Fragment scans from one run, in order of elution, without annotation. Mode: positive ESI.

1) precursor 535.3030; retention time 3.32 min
{84.084, 28}|{125.092, 12}|{129.103, 100}|{136.077, 24}|{169.099, 12}|{173.132, 11}
{185.092, 13}|{199.182, 14}|{215.142, 50}|{217.084, 19}|{247.143, 17}|{275.140, 11}
{277.118, 12}|{292.168, 36}|{390.227, 11}|{439.264, 22}|{491.260, 18}|{535.301, 69}

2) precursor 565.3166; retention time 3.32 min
{102.059, 5}|{118.093, 6}|{120.080, 5}|{136.076, 5}|{166.089, 6}|{201.125, 5}
{215.134, 6}|{229.154, 7}|{267.099, 5}|{272.159, 7}|{300.153, 5}|{344.139, 5}
{385.214, 9}|{481.225, 5}|{556.325, 5}|{556.809, 5}|{563.329, 9}|{565.315, 100}

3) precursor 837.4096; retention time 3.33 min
{113.073, 12}|{187.148, 13}|{215.148, 12}|{306.140, 12}|{345.182, 12}|{384.152, 13}
{441.173, 21}|{474.228, 21}|{498.224, 16}|{515.241, 17}|{573.282, 15}|{580.284, 13}
{629.320, 13}|{672.324, 18}|{794.405, 16}|{820.383, 44}|{821.382, 20}|{837.409, 100}

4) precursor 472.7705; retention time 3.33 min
{86.100, 39}|{120.086, 22}|{129.103, 41}|{132.105, 38}|{143.123, 17}|{166.083, 30}
{173.131, 21}|{183.113, 20}|{201.127, 36}|{202.128, 22}|{215.139, 37}|{229.119, 29}
{229.156, 100}|{230.076, 41}|{230.112, 18}|{240.133, 23}|{243.133, 18}|{286.131, 18}

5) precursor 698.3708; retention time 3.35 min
{127.090, 46}|{155.082, 81}|{229.156, 25}|{252.135, 100}|{294.182, 22}|{321.159, 14}
{323.208, 63}|{351.200, 47}|{352.201, 22}|{422.242, 15}|{468.244, 30}|{544.290, 17}
{549.259, 26}|{567.272, 31}|{642.351, 24}|{680.367, 19}|{696.407, 29}|{698.369, 88}

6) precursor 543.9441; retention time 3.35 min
{159.094, 51}|{183.150, 29}|{185.091, 20}|{187.109, 20}|{188.071, 100}|{201.087, 27}
{205.096, 34}|{215.139, 31}|{229.118, 24}|{229.157, 33}|{245.072, 23}|{277.115, 26}
{301.122, 20}|{302.137, 54}|{405.866, 28}|{406.202, 36}|{415.219, 35}|{530.268, 23}

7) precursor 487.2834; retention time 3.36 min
{86.100, 29}|{129.107, 30}|{132.109, 25}|{159.094, 21}|{188.070, 56}|{201.123, 71}
{205.097, 22}|{211.149, 23}|{215.141, 38}|{226.082, 25}|{229.118, 25}|{243.105, 93}
{243.135, 43}|{244.091, 60}|{245.077, 100}|{247.109, 30}|{272.168, 23}|{358.154, 23}

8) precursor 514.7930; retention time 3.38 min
{110.076, 13}|{120.084, 15}|{143.117, 11}|{157.132, 12}|{183.149, 13}|{188.071, 14}
{201.122, 16}|{215.143, 13}|{229.153, 12}|{274.103, 13}|{286.172, 13}|{293.113, 11}
{299.167, 12}|{386.183, 11}|{449.744, 21}|{458.263, 13}|{512.254, 17}|{514.792, 100}

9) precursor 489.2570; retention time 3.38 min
{86.101, 30}|{110.074, 29}|{129.107, 34}|{132.106, 22}|{156.104, 21}|{159.090, 40}
{181.060, 48}|{197.126, 24}|{199.086, 27}|{201.122, 56}|{203.115, 22}|{212.102, 22}
{216.096, 30}|{217.082, 100}|{229.119, 43}|{243.132, 22}|{245.077, 62}|{263.137, 22}

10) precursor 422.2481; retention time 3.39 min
{84.048, 42}|{84.087, 36}|{102.058, 47}|{110.076, 38}|{120.082, 58}|{129.105, 100}
{143.122, 29}|{155.083, 34}|{186.125, 94}|{196.107, 31}|{207.112, 31}|{227.100, 46}
{267.178, 45}|{283.139, 94}|{285.193, 40}|{370.279, 39}|{398.273, 78}|{413.248, 86}

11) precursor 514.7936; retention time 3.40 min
{110.077, 6}|{120.084, 4}|{136.078, 9}|{169.097, 5}|{201.104, 4}|{215.139, 6}
{229.117, 5}|{229.154, 7}|{243.128, 5}|{386.202, 7}|{391.737, 4}|{397.205, 5}
{449.238, 7}|{449.746, 9}|{458.250, 22}|{458.745, 11}|{506.280, 11}|{514.794, 100}

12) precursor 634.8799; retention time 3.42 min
{129.105, 10}|{186.125, 20}|{203.101, 7}|{229.116, 7}|{351.174, 6}|{357.173, 9}
{370.276, 11}|{374.131, 6}|{390.186, 6}|{398.275, 36}|{408.185, 6}|{502.216, 7}
{566.336, 6}|{575.350, 9}|{632.338, 7}|{632.972, 6}|{633.331, 16}|{634.881, 100}

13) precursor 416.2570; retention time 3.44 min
{86.101, 17}|{110.074, 33}|{129.104, 51}|{155.083, 24}|{156.078, 69}|{157.110, 17}
{200.139, 35}|{201.126, 16}|{225.172, 24}|{242.197, 28}|{270.190, 38}|{284.124, 31}
{284.171, 23}|{300.154, 19}|{355.281, 69}|{356.287, 18}|{383.274, 100}|{384.279, 23}

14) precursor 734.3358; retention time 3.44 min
{102.057, 5}|{129.104, 13}|{240.133, 11}|{294.180, 6}|{343.211, 4}|{415.255, 4}
{474.215, 4}|{573.288, 5}|{597.336, 4}|{601.318, 4}|{635.307, 4}|{702.331, 7}
{730.399, 4}|{731.293, 4}|{731.355, 5}|{731.433, 4}|{732.383, 11}|{734.333, 100}

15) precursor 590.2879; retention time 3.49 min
{102.057, 17}|{136.078, 99}|{182.082, 68}|{193.098, 54}|{201.122, 24}|{229.117, 17}
{229.156, 35}|{239.103, 100}|{240.109, 16}|{293.116, 40}|{322.149, 16}|{340.160, 25}
{350.131, 37}|{406.712, 18}|{421.219, 42}|{439.227, 47}|{503.255, 20}|{513.198, 15}

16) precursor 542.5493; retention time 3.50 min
{120.082, 56}|{159.095, 40}|{166.086, 34}|{173.128, 35}|{183.152, 31}|{188.071, 94}
{201.124, 73}|{205.098, 35}|{211.143, 37}|{227.175, 31}|{229.119, 53}|{229.159, 66}
{230.114, 25}|{231.097, 32}|{249.122, 57}|{251.107, 25}|{267.134, 100}|{277.116, 80}

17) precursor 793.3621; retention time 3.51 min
{515.225, 31}|{517.202, 16}|{549.229, 16}|{580.277, 69}|{581.283, 20}|{597.333, 15}
{619.284, 16}|{620.285, 16}|{621.285, 20}|{662.280, 16}|{678.286, 31}|{680.276, 16}
{681.297, 15}|{709.371, 17}|{777.347, 15}|{790.378, 28}|{791.388, 25}|{793.369, 100}

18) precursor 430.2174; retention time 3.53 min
{86.100, 44}|{120.081, 36}|{129.108, 42}|{132.080, 23}|{143.119, 22}|{155.090, 20}
{173.130, 71}|{188.071, 47}|{201.125, 53}|{224.101, 20}|{229.157, 100}|{231.168, 32}
{235.108, 23}|{243.132, 31}|{273.154, 20}|{286.159, 25}|{344.192, 26}|{386.238, 33}

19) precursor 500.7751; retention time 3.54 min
{86.099, 20}|{110.074, 20}|{120.083, 32}|{129.104, 34}|{156.080, 19}|{159.092, 54}
{173.130, 57}|{201.122, 31}|{215.139, 100}|{216.142, 24}|{229.155, 31}|{245.182, 15}
{263.137, 58}|{272.124, 16}|{298.152, 20}|{315.176, 21}|{368.194, 15}|{486.248, 25}

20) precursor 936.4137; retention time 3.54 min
{143.123, 10}|{214.160, 8}|{215.136, 14}|{298.156, 10}|{300.157, 10}|{343.212, 17}
{417.135, 13}|{504.343, 8}|{543.336, 8}|{599.294, 8}|{628.320, 8}|{664.342, 8}
{668.855, 8}|{678.223, 8}|{905.945, 8}|{933.003, 12}|{933.493, 12}|{936.409, 100}

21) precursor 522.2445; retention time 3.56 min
{84.085, 20}|{86.101, 20}|{104.054, 19}|{110.074, 20}|{120.083, 66}|{127.089, 46}
{129.105, 32}|{136.075, 17}|{141.105, 18}|{143.119, 57}|{159.092, 34}|{175.092, 36}
{199.180, 23}|{201.120, 17}|{203.088, 65}|{229.118, 24}|{260.105, 100}|{263.139, 19}

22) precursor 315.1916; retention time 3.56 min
{112.090, 11}|{113.071, 14}|{120.083, 100}|{121.086, 15}|{132.080, 16}|{140.083, 15}
{144.083, 16}|{149.061, 11}|{159.094, 18}|{170.065, 12}|{185.108, 13}|{188.071, 43}
{195.112, 13}|{237.135, 24}|{254.160, 34}|{259.159, 14}|{276.183, 11}|{301.155, 11}

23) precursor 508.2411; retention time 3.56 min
{84.085, 24}|{87.059, 22}|{120.084, 21}|{129.105, 33}|{136.079, 20}|{143.046, 22}
{159.091, 33}|{183.147, 31}|{184.074, 52}|{185.058, 51}|{185.164, 29}|{187.086, 20}
{202.086, 42}|{202.124, 27}|{213.046, 22}|{230.078, 100}|{284.118, 36}|{297.154, 24}

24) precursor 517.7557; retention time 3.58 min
{129.103, 31}|{136.076, 26}|{159.092, 34}|{173.091, 27}|{183.152, 32}|{188.070, 100}
{189.075, 26}|{201.121, 36}|{205.099, 81}|{215.142, 28}|{229.155, 33}|{235.122, 39}
{263.139, 35}|{345.165, 39}|{359.169, 28}|{492.212, 29}|{493.223, 30}|{509.248, 53}

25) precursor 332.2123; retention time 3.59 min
{86.099, 41}|{110.076, 16}|{120.083, 25}|{149.062, 24}|{166.065, 23}|{172.080, 13}
{181.111, 29}|{190.099, 14}|{207.126, 42}|{209.104, 34}|{209.161, 13}|{231.124, 13}
{235.119, 100}|{236.125, 15}|{237.135, 15}|{294.193, 13}|{306.155, 25}|{330.182, 16}

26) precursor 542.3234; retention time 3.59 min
{120.083, 19}|{166.088, 25}|{213.087, 6}|{215.136, 7}|{229.153, 19}|{249.124, 54}
{250.128, 10}|{263.138, 5}|{267.133, 100}|{268.136, 20}|{277.117, 65}|{278.121, 8}
{334.138, 6}|{360.155, 17}|{378.165, 32}|{379.167, 6}|{436.247, 7}|{525.232, 12}

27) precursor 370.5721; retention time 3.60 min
{112.088, 14}|{129.107, 26}|{147.116, 11}|{155.084, 28}|{157.113, 12}|{187.073, 27}
{218.150, 23}|{225.172, 33}|{235.119, 15}|{242.198, 36}|{256.131, 11}|{269.210, 11}
{270.194, 32}|{284.123, 50}|{300.156, 19}|{306.154, 13}|{355.281, 100}|{356.283, 23}

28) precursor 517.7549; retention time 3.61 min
{120.084, 13}|{129.101, 10}|{146.060, 15}|{159.091, 27}|{183.148, 16}|{188.072, 100}
{189.079, 14}|{201.124, 10}|{205.098, 59}|{235.120, 10}|{243.131, 10}|{255.131, 10}
{263.136, 10}|{345.166, 18}|{359.168, 13}|{491.242, 11}|{492.217, 19}|{509.247, 18}

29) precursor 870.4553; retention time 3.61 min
{200.139, 7}|{380.164, 8}|{398.165, 41}|{399.172, 14}|{400.182, 7}|{497.236, 30}
{498.244, 7}|{610.324, 11}|{622.275, 16}|{628.329, 100}|{629.333, 33}|{640.288, 25}
{641.295, 9}|{721.351, 18}|{722.347, 9}|{739.361, 29}|{740.364, 20}|{870.454, 85}

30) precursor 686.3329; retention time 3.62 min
{145.063, 30}|{202.082, 38}|{229.155, 99}|{285.116, 34}|{299.135, 27}|{303.128, 44}
{327.130, 79}|{345.141, 82}|{386.164, 46}|{440.212, 100}|{441.213, 31}|{458.222, 72}
{459.221, 30}|{679.855, 84}|{679.990, 28}|{680.349, 63}|{680.861, 28}|{684.378, 31}

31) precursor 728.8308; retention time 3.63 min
{226.118, 11}|{285.117, 12}|{386.166, 36}|{404.171, 18}|{415.254, 14}|{459.218, 12}
{492.219, 25}|{499.197, 13}|{517.202, 24}|{535.216, 34}|{670.286, 16}|{680.272, 38}
{698.280, 37}|{719.820, 18}|{720.325, 17}|{726.341, 15}|{726.843, 13}|{728.831, 100}

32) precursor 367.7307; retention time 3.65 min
{86.100, 14}|{110.073, 18}|{132.104, 6}|{157.137, 30}|{162.104, 12}|{166.062, 12}
{181.110, 8}|{207.124, 12}|{209.104, 23}|{210.105, 5}|{235.119, 100}|{236.122, 9}
{237.097, 8}|{242.196, 5}|{304.175, 13}|{306.159, 19}|{322.184, 7}|{350.182, 4}

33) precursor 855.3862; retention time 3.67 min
{136.079, 9}|{239.106, 17}|{350.131, 11}|{368.147, 23}|{374.200, 11}|{503.249, 10}
{531.205, 42}|{671.837, 12}|{672.321, 9}|{736.334, 20}|{736.850, 20}|{741.345, 34}
{742.341, 16}|{764.841, 17}|{765.334, 11}|{765.844, 11}|{852.466, 9}|{855.384, 100}

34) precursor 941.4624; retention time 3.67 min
{211.145, 10}|{293.112, 8}|{298.173, 10}|{374.203, 22}|{411.259, 15}|{503.252, 24}
{531.203, 17}|{556.310, 7}|{560.268, 6}|{574.318, 20}|{575.323, 6}|{685.357, 9}
{703.364, 16}|{704.372, 6}|{741.345, 100}|{742.347, 45}|{743.352, 12}|{941.458, 70}

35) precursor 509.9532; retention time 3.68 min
{120.085, 67}|{129.104, 82}|{186.123, 26}|{201.124, 37}|{226.123, 32}|{229.121, 31}
{229.155, 100}|{230.132, 20}|{231.096, 71}|{247.077, 46}|{265.147, 19}|{277.118, 20}
{279.170, 46}|{284.124, 19}|{386.177, 22}|{388.185, 18}|{416.286, 26}|{509.952, 75}

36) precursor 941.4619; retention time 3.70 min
{183.152, 6}|{211.144, 10}|{374.203, 9}|{411.257, 10}|{503.249, 21}|{531.209, 11}
{532.223, 8}|{560.280, 5}|{561.282, 5}|{574.321, 10}|{685.344, 7}|{703.361, 18}
{741.346, 100}|{742.351, 29}|{742.425, 5}|{743.359, 7}|{760.386, 9}|{941.460, 62}

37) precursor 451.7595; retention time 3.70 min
{86.098, 17}|{88.042, 12}|{115.094, 14}|{120.087, 28}|{130.054, 12}|{166.087, 27}
{173.129, 100}|{184.070, 14}|{186.125, 17}|{201.124, 19}|{230.074, 27}|{233.162, 13}
{254.161, 30}|{261.158, 16}|{277.114, 12}|{384.309, 12}|{417.242, 23}|{449.239, 14}

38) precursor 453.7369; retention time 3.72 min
{86.099, 33}|{120.084, 41}|{129.105, 19}|{159.095, 14}|{166.088, 14}|{173.128, 100}
{184.075, 14}|{185.060, 19}|{197.123, 16}|{202.081, 43}|{229.156, 16}|{230.077, 40}
{237.137, 17}|{254.158, 25}|{288.201, 20}|{401.230, 20}|{417.241, 23}|{451.236, 25}

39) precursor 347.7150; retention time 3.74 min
{86.101, 34}|{93.047, 7}|{110.074, 74}|{120.083, 29}|{132.105, 12}|{136.077, 10}
{138.067, 8}|{178.133, 26}|{223.155, 99}|{224.159, 11}|{233.141, 7}|{250.167, 8}
{251.150, 100}|{252.147, 7}|{268.180, 11}|{302.161, 14}|{344.170, 33}|{345.172, 8}

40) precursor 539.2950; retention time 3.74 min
{86.101, 23}|{110.074, 81}|{120.087, 48}|{132.105, 100}|{136.080, 23}|{157.138, 22}
{187.110, 28}|{197.133, 21}|{215.137, 49}|{216.097, 52}|{235.120, 25}|{263.142, 28}
{293.113, 23}|{295.163, 21}|{297.155, 24}|{325.148, 21}|{331.164, 28}|{513.272, 21}

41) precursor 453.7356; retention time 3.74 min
{120.083, 22}|{129.109, 17}|{173.129, 100}|{184.072, 42}|{185.056, 30}|{202.080, 28}
{212.102, 20}|{230.077, 59}|{254.160, 24}|{281.115, 21}|{286.159, 16}|{288.200, 18}
{297.154, 18}|{343.161, 19}|{351.696, 18}|{401.226, 17}|{417.242, 35}|{451.226, 42}

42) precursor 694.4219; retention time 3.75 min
{110.071, 23}|{136.076, 23}|{187.107, 52}|{215.136, 15}|{223.158, 30}|{227.101, 19}
{229.117, 38}|{229.155, 30}|{242.151, 27}|{251.147, 66}|{342.202, 44}|{350.164, 25}
{361.200, 33}|{379.210, 42}|{492.293, 37}|{505.272, 16}|{563.331, 40}|{694.419, 100}

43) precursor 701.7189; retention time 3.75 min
{215.138, 13}|{229.163, 8}|{271.138, 15}|{333.160, 8}|{384.219, 9}|{401.198, 15}
{426.193, 8}|{431.254, 20}|{445.237, 10}|{456.211, 8}|{477.240, 8}|{513.249, 11}
{552.270, 9}|{620.319, 9}|{695.374, 8}|{696.380, 9}|{699.384, 9}|{701.716, 100}

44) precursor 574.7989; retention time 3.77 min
{120.084, 33}|{157.134, 23}|{166.087, 59}|{191.104, 28}|{201.124, 37}|{205.097, 22}
{229.115, 26}|{279.173, 33}|{300.157, 20}|{330.159, 21}|{336.139, 21}|{363.691, 28}
{406.238, 56}|{502.773, 100}|{503.273, 61}|{503.771, 40}|{566.288, 20}|{574.804, 35}

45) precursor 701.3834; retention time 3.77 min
{130.067, 16}|{243.127, 13}|{271.141, 28}|{279.138, 13}|{377.220, 15}|{384.218, 12}
{388.193, 13}|{431.245, 15}|{463.254, 15}|{472.252, 13}|{490.267, 37}|{694.518, 13}
{697.742, 21}|{697.913, 15}|{698.385, 14}|{698.504, 23}|{699.371, 24}|{701.383, 100}

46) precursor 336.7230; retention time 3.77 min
{112.090, 15}|{120.083, 33}|{132.104, 20}|{157.111, 13}|{169.110, 15}|{197.104, 19}
{198.087, 10}|{213.152, 13}|{214.133, 37}|{215.137, 16}|{231.152, 18}|{247.091, 19}
{282.193, 48}|{299.219, 100}|{300.220, 20}|{309.203, 13}|{326.226, 13}|{327.214, 47}

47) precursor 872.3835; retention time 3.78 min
{358.169, 9}|{415.253, 30}|{415.347, 9}|{540.250, 11}|{643.255, 17}|{741.354, 11}
{769.337, 26}|{798.333, 12}|{798.833, 8}|{861.370, 9}|{861.872, 8}|{863.889, 11}
{864.536, 8}|{868.382, 11}|{869.522, 13}|{869.865, 15}|{870.450, 30}|{872.393, 100}

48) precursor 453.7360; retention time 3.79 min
{120.083, 23}|{173.130, 100}|{184.072, 25}|{185.057, 25}|{201.124, 28}|{202.083, 40}
{230.078, 68}|{237.136, 13}|{254.161, 23}|{271.177, 17}|{281.111, 20}|{288.203, 26}
{304.161, 20}|{343.159, 15}|{401.226, 18}|{417.245, 55}|{451.229, 61}|{452.235, 17}

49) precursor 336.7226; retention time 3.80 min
{86.100, 18}|{132.103, 9}|{143.123, 7}|{157.109, 11}|{169.110, 22}|{169.134, 11}
{186.142, 7}|{197.103, 37}|{214.130, 25}|{231.159, 10}|{282.190, 15}|{299.217, 100}
{300.219, 17}|{309.204, 6}|{310.192, 8}|{326.227, 16}|{327.212, 29}|{328.216, 11}

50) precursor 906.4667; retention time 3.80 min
{155.083, 6}|{230.076, 8}|{421.204, 7}|{455.282, 13}|{558.232, 7}|{602.332, 9}
{743.363, 8}|{791.021, 7}|{793.379, 7}|{815.475, 6}|{843.652, 8}|{861.129, 13}
{872.138, 6}|{873.360, 7}|{902.511, 42}|{903.509, 75}|{904.513, 27}|{906.463, 100}

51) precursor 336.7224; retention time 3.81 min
{86.100, 20}|{112.091, 13}|{132.101, 18}|{143.119, 7}|{155.083, 14}|{169.109, 17}
{186.136, 12}|{187.142, 11}|{197.105, 32}|{214.131, 26}|{231.154, 11}|{282.192, 27}
{299.219, 100}|{300.222, 18}|{310.189, 12}|{326.229, 14}|{327.213, 55}|{328.219, 12}

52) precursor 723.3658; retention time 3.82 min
{129.105, 13}|{185.165, 96}|{186.167, 15}|{213.160, 100}|{300.190, 28}|{501.186, 13}
{517.200, 9}|{535.225, 10}|{572.215, 10}|{607.805, 16}|{629.838, 13}|{646.308, 13}
{672.430, 12}|{710.860, 12}|{717.027, 13}|{717.354, 13}|{717.695, 17}|{723.367, 76}

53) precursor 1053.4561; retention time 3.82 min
{326.175, 6}|{425.242, 8}|{461.182, 7}|{478.195, 7}|{501.191, 8}|{572.219, 11}
{576.271, 11}|{597.207, 8}|{607.229, 7}|{643.261, 6}|{704.321, 14}|{705.334, 10}
{771.432, 6}|{833.368, 37}|{834.364, 10}|{964.403, 17}|{965.415, 11}|{1053.458, 100}

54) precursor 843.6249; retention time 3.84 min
{388.094, 16}|{473.193, 4}|{474.190, 5}|{501.180, 27}|{502.179, 9}|{572.220, 27}
{573.217, 4}|{608.248, 4}|{643.257, 38}|{644.253, 9}|{724.390, 5}|{774.354, 15}
{775.342, 4}|{776.365, 6}|{840.390, 5}|{841.383, 5}|{841.467, 4}|{843.626, 100}

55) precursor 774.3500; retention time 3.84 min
{86.100, 9}|{158.046, 22}|{227.104, 8}|{231.060, 22}|{273.070, 24}|{360.109, 9}
{370.087, 19}|{388.096, 100}|{389.102, 11}|{455.175, 9}|{473.187, 32}|{474.187, 8}
{501.180, 86}|{502.180, 20}|{542.311, 9}|{572.216, 49}|{573.223, 24}|{643.246, 8}

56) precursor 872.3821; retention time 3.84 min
{326.205, 3}|{524.199, 2}|{643.258, 3}|{708.249, 2}|{770.355, 2}|{844.423, 2}
{860.888, 3}|{861.147, 5}|{861.404, 5}|{861.625, 8}|{861.877, 3}|{862.155, 2}
{868.901, 2}|{870.356, 4}|{870.461, 4}|{870.606, 4}|{870.767, 2}|{872.381, 100}

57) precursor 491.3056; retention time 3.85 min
{86.102, 46}|{120.084, 53}|{150.059, 78}|{157.135, 31}|{185.137, 46}|{201.085, 34}
{201.124, 91}|{203.139, 38}|{219.151, 31}|{229.119, 100}|{235.108, 59}|{240.096, 31}
{261.088, 56}|{263.103, 35}|{263.139, 54}|{284.127, 75}|{383.278, 45}|{468.361, 33}

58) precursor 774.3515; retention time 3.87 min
{201.125, 16}|{227.103, 26}|{229.167, 16}|{273.072, 17}|{324.080, 16}|{326.165, 15}
{360.094, 16}|{371.085, 15}|{371.192, 17}|{388.094, 100}|{473.189, 33}|{473.240, 14}
{501.178, 96}|{502.186, 16}|{572.219, 70}|{643.256, 22}|{771.493, 40}|{772.497, 22}

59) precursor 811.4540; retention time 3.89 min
{127.087, 11}|{155.084, 27}|{224.142, 5}|{229.153, 8}|{252.133, 23}|{323.205, 22}
{351.201, 26}|{420.223, 5}|{438.231, 23}|{461.265, 6}|{539.282, 6}|{567.272, 42}
{568.278, 5}|{652.363, 7}|{662.348, 9}|{680.359, 34}|{681.367, 15}|{811.454, 100}

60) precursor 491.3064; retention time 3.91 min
{86.101, 35}|{102.058, 17}|{155.083, 24}|{197.127, 14}|{201.122, 27}|{203.139, 78}
{215.136, 19}|{229.117, 19}|{243.132, 14}|{263.140, 55}|{264.142, 25}|{284.123, 100}
{297.210, 16}|{366.251, 15}|{383.275, 31}|{390.240, 16}|{468.364, 65}|{486.250, 23}

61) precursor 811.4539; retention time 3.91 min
{132.105, 8}|{155.082, 16}|{229.161, 12}|{252.129, 8}|{294.186, 9}|{323.204, 10}
{351.203, 21}|{438.239, 9}|{539.292, 7}|{549.268, 10}|{562.318, 7}|{567.275, 24}
{568.280, 8}|{680.361, 36}|{681.376, 8}|{682.367, 7}|{788.466, 8}|{811.450, 100}

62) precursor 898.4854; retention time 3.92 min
{294.180, 5}|{410.245, 8}|{438.232, 27}|{439.233, 6}|{525.263, 6}|{636.295, 9}
{654.306, 18}|{657.380, 8}|{749.384, 8}|{754.432, 19}|{755.429, 8}|{767.396, 28}
{768.391, 8}|{843.625, 12}|{843.877, 4}|{873.146, 6}|{895.379, 4}|{898.487, 100}

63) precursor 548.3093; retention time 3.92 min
{120.083, 19}|{130.069, 22}|{136.080, 13}|{159.090, 21}|{169.094, 15}|{189.123, 15}
{191.112, 16}|{215.140, 13}|{229.153, 100}|{230.160, 32}|{235.109, 20}|{242.149, 14}
{253.097, 14}|{263.139, 44}|{297.153, 13}|{298.122, 16}|{342.178, 16}|{437.243, 13}

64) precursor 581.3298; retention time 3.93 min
{84.087, 7}|{86.100, 5}|{129.104, 25}|{186.123, 11}|{187.143, 6}|{201.121, 7}
{226.120, 12}|{233.148, 16}|{386.181, 6}|{398.270, 7}|{517.328, 9}|{537.963, 7}
{547.791, 6}|{548.276, 7}|{556.788, 15}|{557.285, 6}|{579.748, 12}|{581.330, 100}

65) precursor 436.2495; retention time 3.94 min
{86.100, 41}|{129.104, 100}|{143.117, 23}|{157.099, 30}|{166.086, 37}|{171.114, 35}
{185.131, 25}|{186.124, 44}|{209.093, 44}|{226.120, 51}|{233.148, 24}|{243.144, 37}
{270.180, 35}|{271.152, 45}|{279.167, 39}|{285.192, 25}|{314.194, 42}|{386.177, 96}

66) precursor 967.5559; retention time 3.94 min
{299.207, 7}|{481.268, 6}|{495.220, 15}|{578.296, 8}|{623.389, 6}|{624.398, 8}
{634.350, 6}|{641.365, 54}|{642.362, 14}|{651.378, 9}|{652.377, 6}|{754.439, 8}
{843.873, 14}|{850.480, 9}|{851.495, 8}|{950.540, 7}|{965.473, 8}|{967.558, 100}

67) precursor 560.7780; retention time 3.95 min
{132.104, 40}|{136.078, 33}|{201.125, 41}|{217.134, 32}|{223.109, 100}|{231.171, 45}
{245.129, 39}|{251.100, 38}|{287.133, 28}|{298.173, 22}|{380.147, 74}|{398.166, 72}
{415.252, 45}|{427.229, 36}|{445.241, 37}|{493.218, 32}|{497.238, 61}|{559.273, 26}

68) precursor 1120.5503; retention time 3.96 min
{380.147, 3}|{398.163, 5}|{497.228, 3}|{499.244, 3}|{628.329, 35}|{629.327, 9}
{666.316, 3}|{741.421, 5}|{762.321, 3}|{844.389, 3}|{872.367, 4}|{890.380, 8}
{891.387, 5}|{989.455, 9}|{990.447, 3}|{991.457, 3}|{1102.533, 4}|{1120.554, 100}

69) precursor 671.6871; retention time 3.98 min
{120.084, 17}|{159.093, 14}|{229.152, 6}|{263.138, 100}|{264.142, 14}|{313.158, 5}
{323.170, 12}|{431.222, 5}|{457.263, 11}|{513.291, 6}|{526.284, 5}|{544.292, 8}
{585.296, 8}|{665.689, 5}|{666.086, 5}|{669.497, 14}|{669.692, 6}|{671.687, 7}

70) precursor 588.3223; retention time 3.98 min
{120.084, 47}|{129.105, 23}|{201.124, 19}|{229.118, 28}|{229.158, 31}|{233.166, 100}
{243.136, 28}|{245.193, 19}|{261.161, 41}|{342.198, 16}|{390.202, 24}|{460.261, 31}
{529.776, 17}|{530.276, 24}|{573.343, 34}|{574.321, 21}|{579.314, 16}|{588.320, 57}

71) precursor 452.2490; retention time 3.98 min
{86.099, 21}|{115.089, 21}|{120.083, 14}|{173.129, 100}|{174.133, 17}|{201.123, 13}
{205.120, 13}|{210.121, 11}|{212.140, 24}|{229.154, 34}|{238.118, 20}|{255.144, 36}
{284.155, 11}|{302.169, 20}|{359.212, 10}|{385.186, 21}|{402.213, 36}|{449.235, 17}

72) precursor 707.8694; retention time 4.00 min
{231.172, 22}|{280.164, 17}|{298.176, 18}|{415.255, 87}|{416.255, 21}|{500.742, 22}
{549.267, 16}|{562.318, 23}|{583.783, 54}|{584.284, 25}|{584.784, 16}|{592.786, 28}
{593.290, 22}|{635.334, 17}|{640.327, 36}|{640.817, 30}|{649.322, 20}|{707.867, 100}

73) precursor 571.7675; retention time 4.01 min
{136.076, 16}|{201.125, 19}|{223.106, 100}|{224.110, 13}|{228.135, 13}|{229.116, 14}
{229.153, 29}|{231.171, 21}|{251.103, 39}|{380.142, 55}|{381.141, 13}|{398.167, 21}
{399.158, 13}|{457.185, 14}|{493.230, 17}|{497.232, 13}|{497.265, 13}|{497.601, 13}

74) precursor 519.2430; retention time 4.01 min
{86.100, 21}|{120.083, 54}|{132.104, 58}|{136.077, 20}|{207.124, 28}|{213.087, 16}
{215.139, 100}|{231.167, 21}|{235.118, 17}|{243.132, 30}|{269.123, 21}|{287.132, 25}
{293.112, 46}|{398.174, 58}|{399.183, 22}|{406.198, 43}|{459.259, 16}|{511.261, 17}

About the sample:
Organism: Homo sapiens
Mass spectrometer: maXis
Method: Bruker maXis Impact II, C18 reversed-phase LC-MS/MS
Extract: ethyl acetate and methanol
Material: sputum
Clinical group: cystic fibrosis
Dataset: Longitudinal CF Sputum Samples
